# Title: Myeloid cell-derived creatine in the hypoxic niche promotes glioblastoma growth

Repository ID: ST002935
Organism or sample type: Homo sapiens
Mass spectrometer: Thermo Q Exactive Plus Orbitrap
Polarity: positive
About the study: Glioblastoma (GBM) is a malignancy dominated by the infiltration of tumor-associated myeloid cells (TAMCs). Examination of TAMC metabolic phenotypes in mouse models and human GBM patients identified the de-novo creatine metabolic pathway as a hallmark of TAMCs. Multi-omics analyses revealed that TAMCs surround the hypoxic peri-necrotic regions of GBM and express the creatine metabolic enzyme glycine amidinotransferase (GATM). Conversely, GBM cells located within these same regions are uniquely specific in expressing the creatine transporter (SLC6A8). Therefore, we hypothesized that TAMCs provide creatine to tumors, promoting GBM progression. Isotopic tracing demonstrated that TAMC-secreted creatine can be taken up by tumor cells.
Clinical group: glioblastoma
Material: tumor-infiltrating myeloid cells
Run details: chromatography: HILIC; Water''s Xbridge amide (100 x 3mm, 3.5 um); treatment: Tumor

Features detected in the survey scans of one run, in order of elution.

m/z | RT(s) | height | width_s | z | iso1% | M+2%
575.4889 | 166 | 2.3e5 | 6 | - | - | -
868.5153 | 166 | 2.1e5 | 8 | - | - | -
683.4612 | 166 | 2.1e5 | 8 | 1 | 53 | -
619.4348 | 166 | 2.0e5 | 8 | - | - | -
502.3410 | 166 | 1.4e5 | 8 | - | - | -
385.2736 | 166 | 1.1e5 | 8 | - | - | -
670.4672 | 166 | 1.1e5 | 10 | - | - | -
616.5149 | 166 | 7.5e4 | 10 | - | - | -
444.2992 | 166 | 5.8e4 | 8 | - | - | -
536.1661 | 166 | 5.5e4 | 10 | - | - | -
814.5574 | 168 | 4.5e5 | 8 | - | - | -
545.3873 | 168 | 3.3e5 | 8 | - | - | -
554.1754 | 168 | 3.3e5 | 8 | - | - | -
628.1942 | 168 | 2.7e5 | 8 | - | - | -
547.4585 | 168 | 2.4e5 | 8 | - | - | -
790.5568 | 170 | 4.1e5 | 7 | - | - | -
605.4556 | 170 | 9.7e4 | 8 | - | - | -
346.3313 | 170 | 8.3e4 | 23 | - | - | -
672.3420 | 170 | 6.2e4 | 10 | - | - | -
407.3020 | 175 | 2.5e5 | 10 | - | - | -
361.2334 | 177 | 4.5e5 | 9 | - | - | -
85.6151 | 177 | 4.4e5 | 8 | - | - | -
87.7163 | 177 | 3.8e5 | 8 | - | - | -
87.7176 | 177 | 3.3e5 | 11 | - | - | -
98.5709 | 177 | 3.2e5 | 9 | - | - | -
84.0574 | 177 | 2.5e5 | 13 | - | - | -
173.1285 | 177 | 2.4e5 | 19 | - | - | -
184.0452 | 177 | 2.4e5 | 8 | - | - | -
87.8291 | 177 | 2.0e5 | 9 | - | - | -
722.9972 | 179 | 2.5e5 | 9 | - | - | -
832.5608 | 181 | 4.0e5 | 7 | - | - | -
811.0485 | 181 | 3.6e5 | 7 | - | - | -
343.1895 | 181 | 3.0e5 | 5 | - | - | -
421.3173 | 181 | 2.0e5 | 15 | - | - | -
841.0601 | 183 | 3.8e5 | 7 | - | - | -
782.5159 | 183 | 3.0e5 | 5 | - | - | -
863.0721 | 183 | 2.9e5 | 7 | 2 | 77 | -
865.5394 | 183 | 2.3e5 | 5 | - | - | -
292.2019 | 185 | 4.7e5 | 6 | - | - | -
121.0643 | 185 | 3.7e5 | 7 | - | - | -
384.7721 | 185 | 3.6e5 | 7 | - | - | -
281.1019 | 185 | 1.5e5 | 9 | - | - | -
392.2654 | 187 | 4.4e5 | 6 | - | - | -
228.1959 | 187 | 2.9e5 | 10 | - | - | -
391.2701 | 187 | 1.8e5 | 8 | - | - | -
140.0016 | 187 | 1.4e5 | 21 | - | - | -
218.1539 | 189 | 2.7e5 | 6 | - | - | -
418.1858 | 189 | 1.9e5 | 6 | - | - | -
328.2019 | 189 | 1.9e5 | 6 | - | - | -
403.1749 | 191 | 1.2e5 | 11 | - | - | -
124.0587 | 191 | 6.7e4 | 8 | - | - | -
93.0650 | 191 | 4.2e4 | 23 | - | - | -
284.9724 | 191 | 3.8e4 | 19 | - | - | -
158.1652 | 191 | 3.7e4 | 11 | - | - | -
441.1307 | 193 | 1.2e5 | 10 | - | - | -
207.0815 | 193 | 5.1e4 | 10 | - | - | -
138.0913 | 193 | 2.4e4 | 13 | - | - | -
283.1176 | 194 | 7.5e4 | 10 | - | - | -
131.1178 | 194 | 5.4e4 | 11 | - | - | -
307.0626 | 194 | 3.5e4 | 15 | - | - | -
166.0976 | 194 | 2.8e4 | 13 | - | - | -
305.1569 | 194 | 2.0e4 | 15 | - | - | -
244.1908 | 196 | 1.5e5 | 7 | - | - | -
124.0869 | 196 | 1.5e5 | 28 | - | - | -
180.1019 | 196 | 6.6e4 | 7 | - | - | -
99.0553 | 196 | 5.0e4 | 32 | - | - | -
533.4059 | 196 | 4.2e4 | 11 | - | - | -
233.0786 | 196 | 3.2e4 | 11 | - | - | -
225.1891 | 196 | 2.5e4 | 15 | - | - | -
194.0098 | 196 | 2.3e4 | 13 | - | - | -
126.0662 | 196 | 2.3e4 | 11 | - | - | -
82.9448 | 196 | 2.2e4 | 10 | - | - | -
117.0658 | 198 | 5.1e4 | 17 | - | - | -
222.0007 | 198 | 4.9e4 | 15 | - | - | -
217.1045 | 198 | 4.1e4 | 13 | - | - | -
81.0422 | 198 | 4.0e4 | 13 | - | - | -
277.1049 | 198 | 3.9e4 | 15 | - | - | -
80.0495 | 198 | 3.6e4 | 19 | - | - | -
135.0791 | 198 | 2.6e4 | 11 | - | - | -
128.1069 | 198 | 2.6e4 | 15 | - | - | -
84.0807 | 198 | 2.4e4 | 15 | - | - | -
146.1175 | 200 | 1.0e5 | 8 | - | - | -
234.1490 | 200 | 5.7e4 | 8 | - | - | -
204.8314 | 200 | 5.5e4 | 8 | - | - | -
294.9293 | 200 | 5.1e4 | 21 | - | - | -
79.0416 | 200 | 3.8e4 | 17 | - | - | -
158.0812 | 200 | 3.4e4 | 11 | - | - | -
155.1179 | 200 | 3.2e4 | 17 | - | - | -
147.0763 | 200 | 2.6e4 | 17 | - | - | -
62.0602 | 200 | 2.5e4 | 19 | - | - | -
170.1176 | 200 | 1.9e4 | 15 | - | - | -
80.9868 | 200 | 1.8e4 | 11 | - | - | -
213.9343 | 200 | 1.7e4 | 13 | - | - | -
243.1829 | 202 | 4.0e5 | 8 | 2 | 29 | -
245.0258 | 202 | 5.4e4 | 8 | - | - | -
219.1128 | 202 | 5.1e4 | 11 | - | - | -
122.9643 | 202 | 4.3e4 | 25 | - | - | -
122.0964 | 202 | 4.0e4 | 15 | - | - | -
261.1313 | 202 | 3.5e4 | 17 | - | - | -
323.0400 | 202 | 3.2e4 | 13 | - | - | -
447.3472 | 202 | 3.1e4 | 11 | - | - | -
67.0292 | 202 | 2.8e4 | 9 | - | - | -
143.0815 | 202 | 2.7e4 | 15 | - | - | -
174.1279 | 202 | 2.5e4 | 15 | - | - | -
242.2842 | 202 | 2.3e4 | 10 | - | - | -
521.3353 | 204 | 3.5e5 | 9 | - | - | -
523.3317 | 204 | 1.2e5 | 6 | - | - | -
119.0896 | 204 | 4.2e4 | 17 | - | - | -
93.0447 | 204 | 3.6e4 | 17 | - | - | -
186.1125 | 204 | 3.1e4 | 13 | - | - | -
137.9484 | 204 | 1.6e4 | 11 | - | - | -
155.0872 | 206 | 5.1e4 | 9 | - | - | -
884.6115 | 206 | 4.7e4 | 11 | - | - | -
247.1667 | 206 | 3.8e4 | 21 | - | - | -
100.0392 | 206 | 2.7e4 | 17 | - | - | -
854.5676 | 208 | 4.7e5 | 8 | 1 | 57 | -
856.5829 | 208 | 4.1e5 | 8 | 1 | 45 | -
820.6178 | 208 | 3.5e5 | 10 | 1 | 40 | -
858.5983 | 208 | 2.8e5 | 10 | - | - | -
816.5881 | 208 | 2.5e5 | 10 | - | - | -
822.6337 | 208 | 1.5e5 | 8 | - | - | -
860.6124 | 208 | 1.4e5 | 8 | - | - | -
436.1967 | 208 | 1.1e5 | 10 | - | - | -
83.0632 | 208 | 9.6e4 | 13 | - | - | -
419.1697 | 208 | 9.2e4 | 15 | - | - | -
457.1263 | 208 | 3.1e4 | 11 | - | - | -
866.6354 | 210 | 3.7e5 | 8 | - | - | -
868.6500 | 210 | 2.0e5 | 6 | 1 | 34 | -
848.5533 | 210 | 1.8e5 | 11 | - | - | -
780.5863 | 210 | 1.1e5 | 10 | - | - | -
80.0368 | 210 | 4.8e4 | 32 | - | - | -
479.3593 | 210 | 3.9e4 | 13 | - | - | -
750.5412 | 212 | 4.5e5 | 6 | 1 | 45 | -
846.5381 | 212 | 3.1e5 | 10 | 1 | 49 | -
89.8419 | 212 | 2.9e5 | 8 | - | - | -
844.5225 | 212 | 2.9e5 | 8 | - | - | -
89.6179 | 212 | 2.8e5 | 8 | - | - | -
864.6189 | 212 | 2.7e5 | 8 | - | - | -
796.5822 | 212 | 2.4e5 | 8 | - | - | -
774.5413 | 212 | 2.3e5 | 8 | - | - | -
752.5563 | 212 | 1.8e5 | 7 | 1 | 49 | -
772.6144 | 212 | 1.2e5 | 7 | - | - | -
90.0658 | 212 | 1.2e5 | 8 | - | - | -
89.8403 | 212 | 1.1e5 | 6 | - | - | -
822.5383 | 214 | 4.2e5 | 7 | - | - | -
748.5257 | 214 | 3.9e5 | 7 | 1 | 45 | -
842.6336 | 214 | 3.8e5 | 7 | - | - | -
87.1752 | 214 | 3.5e5 | 5 | - | - | -
466.1755 | 214 | 3.4e5 | 7 | - | - | -
86.9497 | 214 | 3.0e5 | 7 | - | - | -
778.5360 | 214 | 2.8e5 | 7 | 1 | 58 | -
87.0627 | 214 | 2.7e5 | 7 | - | - | -
744.5890 | 214 | 2.6e5 | 9 | - | - | -
792.5507 | 214 | 2.3e5 | 7 | - | - | -
794.5676 | 214 | 2.1e5 | 7 | - | - | -
231.0993 | 214 | 2.1e5 | 7 | - | - | -
742.5732 | 214 | 1.9e5 | 5 | - | - | -
210.1699 | 214 | 1.8e5 | 7 | - | - | -
824.5526 | 214 | 1.8e5 | 7 | - | - | -
87.0612 | 214 | 1.5e5 | 7 | - | - | -
818.5074 | 214 | 1.3e5 | 7 | - | - | -
87.1737 | 214 | 1.1e5 | 7 | - | - | -
774.5967 | 214 | 8.0e4 | 7 | - | - | -
316.9201 | 214 | 4.5e4 | 34 | - | - | -
768.5495 | 215 | 4.7e5 | 7 | - | - | -
766.5355 | 215 | 3.8e5 | 7 | 1 | 38 | -
798.5379 | 215 | 3.1e5 | 7 | - | - | -
772.5824 | 215 | 2.9e5 | 7 | - | - | -
84.2832 | 215 | 2.8e5 | 7 | - | - | -
764.5209 | 215 | 2.7e5 | 5 | - | - | -
193.1434 | 215 | 1.9e5 | 7 | - | - | -
746.6034 | 215 | 1.9e5 | 7 | - | - | -
215.1253 | 215 | 1.5e5 | 11 | - | - | -
61.0399 | 215 | 3.5e4 | 32 | - | - | -
102.0913 | 215 | 2.9e4 | 26 | - | - | -
314.3416 | 217 | 4.5e5 | 7 | - | - | -
746.5678 | 217 | 3.9e5 | 7 | - | - | -
770.5086 | 217 | 2.4e5 | 7 | - | - | -
728.5214 | 217 | 1.7e5 | 7 | - | - | -
198.0524 | 217 | 1.7e5 | 7 | - | - | -
156.1382 | 221 | 4.1e5 | 8 | - | - | -
336.3135 | 223 | 1.3e5 | 7 | - | - | -
216.1707 | 223 | 8.2e4 | 10 | - | - | -
198.0106 | 223 | 4.7e4 | 13 | - | - | -
169.0971 | 223 | 4.5e4 | 32 | - | - | -
167.0816 | 223 | 2.9e4 | 11 | - | - | -
836.5405 | 225 | 3.2e5 | 7 | - | - | -
703.5732 | 225 | 2.8e5 | 13 | 1 | 47 | -
215.2510 | 225 | 2.3e5 | 7 | - | - | -
272.2948 | 225 | 1.7e5 | 13 | - | - | -
812.5410 | 225 | 1.2e5 | 7 | 1 | 40 | -
487.5195 | 225 | 1.0e5 | 9 | - | - | -
456.4044 | 225 | 8.7e4 | 7 | - | - | -
254.2479 | 225 | 8.2e4 | 5 | - | - | -
227.0697 | 225 | 6.8e4 | 11 | - | - | -
257.2335 | 225 | 6.8e4 | 19 | - | - | -
236.9152 | 225 | 5.3e4 | 28 | - | - | -
273.1208 | 225 | 5.2e4 | 40 | - | - | -
172.1524 | 225 | 4.8e4 | 11 | - | - | -
67.0292 | 225 | 2.6e4 | 13 | - | - | -
308.2824 | 227 | 4.6e5 | 9 | - | - | -
310.2795 | 227 | 1.4e5 | 9 | - | - | -
222.0007 | 227 | 8.4e4 | 7 | - | - | -
307.0627 | 227 | 3.6e4 | 13 | - | - | -
115.0631 | 227 | 2.9e4 | 11 | - | - | -
147.0764 | 227 | 2.8e4 | 11 | - | - | -
603.5203 | 228 | 3.6e5 | 11 | 1 | 39 | -
701.5575 | 228 | 3.1e5 | 13 | - | - | -
300.9460 | 228 | 5.5e4 | 19 | - | - | -
129.1022 | 228 | 5.1e4 | 9 | - | - | -
122.0963 | 228 | 3.8e4 | 11 | - | - | -
288.3009 | 232 | 3.5e5 | 11 | 1 | 16 | -
530.2880 | 234 | 3.7e5 | 8 | - | - | -
585.3741 | 234 | 2.2e5 | 8 | - | - | -
675.5417 | 234 | 2.1e5 | 6 | - | - | -
302.3053 | 234 | 1.6e5 | 8 | - | - | -
124.0239 | 234 | 1.1e5 | 52 | - | - | -
214.1419 | 234 | 6.6e4 | 11 | - | - | -
94.0450 | 234 | 4.8e4 | 28 | - | - | -
586.2910 | 236 | 4.6e5 | 5 | - | - | -
713.3342 | 236 | 4.5e5 | 5 | 1 | 37 | -
604.3535 | 236 | 4.2e5 | 7 | 1 | 33 | -
692.4051 | 236 | 3.7e5 | 5 | - | - | -
757.3597 | 236 | 3.2e5 | 5 | - | - | -
736.4315 | 236 | 2.9e5 | 5 | - | - | -
525.2882 | 236 | 2.5e5 | 5 | - | - | -
245.2335 | 236 | 2.0e5 | 7 | - | - | -
481.2618 | 236 | 1.6e5 | 7 | - | - | -
399.2458 | 236 | 1.4e5 | 9 | - | - | -
262.2015 | 236 | 8.3e4 | 25 | - | - | -
653.3346 | 236 | 7.5e4 | 13 | - | - | -
207.0811 | 236 | 5.8e4 | 50 | - | - | -
109.0715 | 236 | 5.1e4 | 15 | - | - | -
170.0923 | 236 | 5.0e4 | 36 | - | - | -
226.0855 | 236 | 4.1e4 | 15 | - | - | -
186.0430 | 236 | 3.6e4 | 15 | - | - | -
166.0975 | 236 | 3.3e4 | 69 | - | - | -
184.0620 | 236 | 3.3e4 | 29 | - | - | -
134.0811 | 236 | 3.2e4 | 36 | - | - | -
537.2311 | 238 | 4.0e5 | 11 | 1 | 29 | -
225.0719 | 238 | 3.8e5 | 52 | 1 | 13 | -
494.3243 | 238 | 3.6e5 | 7 | - | - | -
516.3016 | 238 | 3.2e5 | 11 | 1 | 28 | -
560.3280 | 238 | 3.1e5 | 9 | 1 | 41 | -
393.2093 | 238 | 3.1e5 | 5 | - | - | -
265.7054 | 238 | 1.9e5 | 5 | - | - | -
521.2568 | 238 | 1.7e5 | 9 | - | - | -
565.2821 | 238 | 1.2e5 | 7 | - | - | -
609.3088 | 238 | 9.8e4 | 7 | - | - | -
307.0622 | 238 | 8.2e4 | 11 | - | - | -
185.0920 | 238 | 2.5e4 | 77 | - | - | -
349.1830 | 240 | 2.9e5 | 9 | - | - | -
493.2044 | 240 | 2.5e5 | 13 | - | - | -
477.2305 | 240 | 1.3e5 | 10 | 1 | 29 | -
173.0921 | 240 | 2.9e4 | 35 | - | - | -
74.0600 | 242 | 3.5e5 | 226 | - | - | -
454.2927 | 242 | 1.8e5 | 10 | - | - | -
472.2751 | 242 | 1.6e5 | 15 | - | - | -
272.1857 | 242 | 1.3e5 | 11 | - | - | -
449.1782 | 242 | 7.7e4 | 36 | - | - | -
341.2280 | 242 | 7.6e4 | 10 | - | - | -
468.3083 | 242 | 7.0e4 | 10 | - | - | -
513.3012 | 242 | 7.0e4 | 11 | - | - | -
433.2040 | 242 | 5.0e4 | 15 | - | - | -
298.8246 | 242 | 3.0e4 | 17 | - | - | -
314.7988 | 242 | 1.6e4 | 10 | - | - | -
117.1134 | 244 | 2.3e5 | 106 | - | - | -
124.0869 | 244 | 1.9e5 | 52 | 1 | 9 | -
150.0583 | 244 | 1.1e5 | 76 | - | - | -
283.1750 | 244 | 9.9e4 | 15 | - | - | -
225.0294 | 244 | 8.4e4 | 15 | - | - | -
209.0518 | 244 | 7.5e4 | 15 | - | - | -
240.8662 | 244 | 7.2e4 | 11 | - | - | -
469.2756 | 244 | 5.2e4 | 11 | - | - | -
240.0655 | 244 | 4.6e4 | 36 | - | - | -
244.1907 | 244 | 4.4e4 | 9 | - | - | -
323.0399 | 244 | 4.4e4 | 46 | - | - | -
81.0419 | 244 | 3.6e4 | 21 | - | - | -
164.9673 | 244 | 3.0e4 | 11 | - | - | -
106.0516 | 244 | 2.6e4 | 15 | - | - | -
210.1335 | 244 | 2.5e4 | 48 | - | - | -
376.9312 | 244 | 2.1e4 | 8 | - | - | -
139.9146 | 246 | 3.1e5 | 17 | - | - | -
60.0446 | 246 | 2.4e5 | 127 | - | - | -
123.9407 | 246 | 1.6e5 | 17 | - | - | -
180.1090 | 246 | 8.8e4 | 17 | - | - | -
77.0709 | 246 | 6.3e4 | 51 | - | - | -
224.8921 | 246 | 5.6e4 | 13 | - | - | -
141.9128 | 246 | 5.2e4 | 15 | - | - | -
184.0030 | 246 | 3.8e4 | 10 | - | - | -
183.1127 | 246 | 3.7e4 | 15 | - | - | -
440.3131 | 246 | 3.0e4 | 9 | - | - | -
107.9668 | 246 | 2.6e4 | 13 | - | - | -
137.0709 | 246 | 2.5e4 | 48 | - | - | -
195.1130 | 246 | 2.5e4 | 17 | - | - | -
95.0560 | 246 | 2.3e4 | 21 | - | - | -
215.8448 | 246 | 2.0e4 | 13 | - | - | -
284.2068 | 246 | 1.9e4 | 15 | - | - | -
120.0808 | 246 | 1.9e4 | 27 | - | - | -
194.1175 | 246 | 1.7e4 | 23 | - | - | -
246.2063 | 248 | 8.4e4 | 30 | - | - | -
452.2768 | 248 | 6.9e4 | 19 | - | - | -
197.8732 | 248 | 5.0e4 | 19 | - | - | -
213.8473 | 248 | 3.5e4 | 19 | - | - | -
181.8992 | 248 | 2.7e4 | 15 | - | - | -
769.5382 | 248 | 2.5e4 | 25 | - | - | -
152.0818 | 248 | 2.3e4 | 23 | - | - | -
321.1114 | 248 | 2.3e4 | 25 | - | - | -
230.1396 | 248 | 1.8e4 | 13 | - | - | -
179.0638 | 248 | 1.8e4 | 11 | - | - | -
253.1758 | 250 | 3.0e5 | 27 | 1 | 10 | -
646.3996 | 250 | 5.1e4 | 15 | - | - | -
734.4518 | 250 | 3.8e4 | 5 | - | - | -
405.1519 | 250 | 3.7e4 | 35 | - | - | -
755.3796 | 250 | 2.7e4 | 7 | - | - | -
449.3492 | 250 | 2.4e4 | 15 | - | - | -
168.0517 | 250 | 2.2e4 | 17 | - | - | -
167.0895 | 250 | 2.2e4 | 25 | - | - | -
160.0968 | 250 | 1.7e4 | 13 | - | - | -
214.9388 | 250 | 1.5e4 | 11 | - | - | -
181.0970 | 250 | 1.5e4 | 11 | - | - | -
667.3289 | 251 | 5.0e4 | 11 | - | - | -
558.3479 | 251 | 4.9e4 | 13 | - | - | -
602.3742 | 251 | 4.6e4 | 17 | - | - | -
711.3546 | 251 | 3.7e4 | 15 | - | - | -
387.1800 | 251 | 3.6e4 | 31 | - | - | -
690.4254 | 251 | 3.6e4 | 7 | - | - | -
89.0707 | 251 | 3.5e4 | 17 | - | - | -
416.2133 | 251 | 2.9e4 | 19 | - | - | -
221.1698 | 251 | 2.8e4 | 33 | - | - | -
254.1598 | 251 | 2.7e4 | 27 | - | - | -
240.1445 | 251 | 1.7e4 | 15 | - | - | -
285.2284 | 253 | 6.5e4 | 23 | - | - | -
623.3024 | 253 | 6.4e4 | 11 | - | - | -
579.2770 | 253 | 5.4e4 | 21 | - | - | -
514.3220 | 253 | 4.4e4 | 17 | - | - | -
102.0338 | 253 | 3.0e4 | 19 | - | - | -
98.0599 | 253 | 2.0e4 | 17 | - | - | -
329.7644 | 253 | 1.7e4 | 8 | - | - | -
123.0844 | 253 | 1.6e4 | 19 | - | - | -
178.1226 | 253 | 1.6e4 | 25 | - | - | -
83.0576 | 255 | 8.7e4 | 17 | - | - | -
79.0416 | 255 | 4.0e4 | 69 | - | - | -
236.9152 | 255 | 3.7e4 | 67 | - | - | -
271.8057 | 255 | 2.4e4 | 19 | - | - | -
187.1077 | 255 | 1.9e4 | 96 | - | - | -
78.9556 | 255 | 1.5e4 | 10 | - | - | -
535.2512 | 257 | 6.5e4 | 15 | - | - | -
220.9413 | 257 | 4.5e4 | 193 | - | - | -
491.2250 | 257 | 3.8e4 | 33 | - | - | -
768.5355 | 257 | 3.8e4 | 66 | - | - | -
141.1022 | 257 | 2.8e4 | 39 | - | - | -
184.0301 | 257 | 2.8e4 | 89 | - | - | -
126.0662 | 257 | 2.6e4 | 50 | - | - | -
116.8908 | 257 | 2.3e4 | 83 | - | - | -
124.0756 | 257 | 2.2e4 | 25 | - | - | -
156.0767 | 257 | 2.0e4 | 83 | - | - | -
110.0601 | 257 | 1.6e4 | 13 | - | - | -
470.2956 | 259 | 2.7e4 | 27 | - | - | -
263.9795 | 259 | 1.9e4 | 33 | - | - | -
680.4773 | 259 | 1.9e4 | 19 | - | - | -
206.1387 | 259 | 1.3e4 | 21 | - | - | -
200.2372 | 261 | 3.4e5 | 9 | - | - | -
96.0637 | 261 | 1.2e5 | 139 | - | - | -
155.0871 | 261 | 1.1e5 | 114 | - | - | -
384.2227 | 261 | 3.4e4 | 31 | - | - | -
133.0859 | 261 | 3.3e4 | 25 | - | - | -
106.0516 | 261 | 2.7e4 | 21 | - | - | -
83.0804 | 261 | 2.6e4 | 13 | - | - | -
230.1863 | 261 | 2.5e4 | 102 | - | - | -
130.0498 | 261 | 2.3e4 | 93 | - | - | -
96.0443 | 261 | 2.0e4 | 98 | - | - | -
260.7607 | 261 | 1.9e4 | 9 | - | - | -
94.9295 | 261 | 1.9e4 | 23 | - | - | -
185.1284 | 261 | 1.5e4 | 37 | - | - | -
151.0964 | 263 | 2.5e5 | 23 | 1 | 6 | -
168.1230 | 263 | 2.2e5 | 25 | 1 | 8 | -
83.0517 | 263 | 3.6e4 | 21 | - | - | -
288.2472 | 263 | 2.4e4 | 19 | - | - | -
92.0368 | 263 | 2.4e4 | 48 | - | - | -
481.2617 | 263 | 2.3e4 | 10 | - | - | -
83.0674 | 263 | 2.3e4 | 41 | - | - | -
403.0821 | 263 | 2.1e4 | 7 | - | - | -
213.9343 | 263 | 1.9e4 | 17 | - | - | -
219.9467 | 263 | 1.9e4 | 15 | - | - | -
189.0523 | 265 | 3.6e5 | 21 | 1 | 6 | 8
173.0784 | 265 | 2.2e5 | 21 | - | - | -
121.0162 | 265 | 6.9e4 | 161 | - | - | -
498.2392 | 265 | 5.4e4 | 11 | - | - | -
106.0524 | 265 | 3.1e4 | 18 | - | - | -
188.1282 | 265 | 3.1e4 | 35 | - | - | -
582.2599 | 265 | 2.8e4 | 25 | - | - | -
109.0760 | 265 | 2.4e4 | 44 | - | - | -
171.1128 | 265 | 2.4e4 | 29 | - | - | -
174.1277 | 265 | 2.2e4 | 31 | - | - | -
155.0815 | 265 | 2.0e4 | 13 | - | - | -
156.1019 | 265 | 2.0e4 | 52 | - | - | -
564.3583 | 267 | 8.9e4 | 16 | - | - | -
208.1543 | 267 | 6.0e4 | 23 | - | - | -
609.3870 | 267 | 2.6e4 | 8 | - | - | -
